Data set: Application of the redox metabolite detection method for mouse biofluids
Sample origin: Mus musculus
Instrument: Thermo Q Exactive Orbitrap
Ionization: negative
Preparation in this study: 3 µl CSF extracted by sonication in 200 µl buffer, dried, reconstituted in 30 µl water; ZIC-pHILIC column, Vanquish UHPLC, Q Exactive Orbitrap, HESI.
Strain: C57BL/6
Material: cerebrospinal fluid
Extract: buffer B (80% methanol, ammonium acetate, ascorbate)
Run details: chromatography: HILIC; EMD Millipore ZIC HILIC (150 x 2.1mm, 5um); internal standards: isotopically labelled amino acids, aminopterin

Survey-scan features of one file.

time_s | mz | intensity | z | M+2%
372 | 187.093 | 3.4e4 | - | -
372 | 227.130 | 2.8e4 | - | -
372 | 157.051 | 2.6e4 | - | -
372 | 211.135 | 2.5e4 | - | -
372 | 153.093 | 2.2e4 | - | -
374 | 187.040 | 5.5e4 | - | -
374 | 128.012 | 2.7e4 | - | -
374 | 102.020 | 2.6e4 | - | -
374 | 332.064 | 2.1e4 | - | -
375 | 317.020 | 1.3e5 | - | -
375 | 272.973 | 1.6e5 | - | -
375 | 83.014 | 1.6e5 | - | -
375 | 141.020 | 1.2e5 | - | -
375 | 257.982 | 9.3e4 | - | -
375 | 306.986 | 9.0e4 | - | -
375 | 114.937 | 7.8e4 | - | -
375 | 419.023 | 7.8e4 | 1 | -
375 | 265.003 | 7.2e4 | - | -
375 | 545.021 | 5.2e4 | 1 | -
375 | 172.026 | 4.8e4 | - | -
375 | 607.056 | 4.2e4 | - | -
375 | 125.901 | 4.1e4 | - | -
375 | 93.019 | 3.9e4 | - | -
375 | 116.936 | 3.8e4 | - | -
375 | 230.953 | 3.5e4 | - | -
375 | 333.999 | 3.0e4 | - | -
375 | 482.988 | 2.7e4 | - | -
375 | 413.015 | 2.5e4 | - | -
375 | 321.212 | 2.3e4 | - | -
375 | 138.057 | 2.2e4 | - | -
375 | 298.158 | 2.2e4 | - | -
377 | 324.955 | 3.2e4 | - | -
377 | 157.015 | 1.6e5 | - | -
377 | 180.976 | 1.2e5 | - | -
377 | 143.036 | 1.1e5 | - | -
377 | 125.992 | 7.9e4 | - | -
377 | 98.001 | 6.5e4 | - | -
377 | 144.958 | 5.3e4 | - | -
377 | 127.077 | 4.6e4 | - | -
377 | 79.958 | 4.4e4 | - | -
